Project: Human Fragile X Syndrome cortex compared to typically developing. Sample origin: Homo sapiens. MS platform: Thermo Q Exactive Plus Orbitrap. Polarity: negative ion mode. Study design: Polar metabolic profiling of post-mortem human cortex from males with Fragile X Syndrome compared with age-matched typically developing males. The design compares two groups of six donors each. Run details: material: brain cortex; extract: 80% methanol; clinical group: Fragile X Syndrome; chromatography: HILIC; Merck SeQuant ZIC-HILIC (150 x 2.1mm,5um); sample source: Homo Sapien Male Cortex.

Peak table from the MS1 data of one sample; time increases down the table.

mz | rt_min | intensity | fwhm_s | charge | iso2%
93.016 | 9.58 | 4.2e4 | 51 | - | -
270.094 | 9.58 | 3.8e4 | 10 | - | -
209.012 | 9.58 | 3.5e4 | 13 | - | -
131.070 | 9.58 | 3.5e4 | 38 | - | -
266.088 | 9.58 | 3.2e4 | 19 | - | -
269.054 | 9.58 | 2.9e4 | 16 | - | -
219.978 | 9.61 | 1.5e5 | 17 | - | -
89.020 | 9.61 | 5.5e4 | 10 | - | -
672.939 | 9.61 | 4.3e4 | 9 | - | -
359.911 | 9.61 | 3.8e4 | 14 | - | -
296.983 | 9.61 | 3.3e4 | 16 | - | -
675.823 | 9.61 | 3.0e4 | 13 | - | -
457.889 | 9.61 | 2.3e5 | 13 | 1 | 4
555.865 | 9.61 | 7.3e4 | 14 | - | -
194.936 | 9.63 | 1.0e5 | 9 | - | -
307.008 | 9.63 | 7.1e4 | 9 | - | -
362.051 | 9.63 | 3.9e4 | 21 | - | -
117.055 | 9.63 | 3.9e4 | 6 | - | -
294.928 | 9.63 | 3.6e4 | 22 | - | -
140.976 | 9.63 | 3.4e4 | 14 | - | -
113.047 | 9.63 | 3.1e4 | 6 | - | -
653.843 | 9.63 | 3.1e4 | 9 | - | -
433.943 | 9.64 | 6.8e4 | 12 | - | -
219.062 | 9.66 | 2.1e5 | 25 | - | -
101.060 | 9.66 | 1.0e5 | 53 | - | -
118.950 | 9.66 | 9.0e4 | 27 | - | -
80.964 | 9.66 | 8.4e4 | 56 | - | -
152.926 | 9.66 | 7.6e4 | 25 | - | -
531.920 | 9.66 | 5.1e4 | 10 | - | -
207.044 | 9.66 | 4.9e4 | 19 | - | -
153.091 | 9.66 | 4.8e4 | 49 | - | -
201.113 | 9.66 | 3.4e4 | 10 | - | -
155.107 | 9.66 | 3.1e4 | 9 | - | -
82.040 | 9.66 | 2.9e4 | 7 | - | -
314.893 | 9.66 | 4.5e4 | 24 | - | -
96.965 | 9.68 | 2.6e5 | 10 | - | -
176.927 | 9.68 | 1.0e5 | 9 | - | -
96.999 | 9.68 | 9.4e4 | 14 | - | -
96.962 | 9.68 | 5.2e4 | 16 | - | -
137.939 | 9.68 | 5.0e4 | 14 | - | -
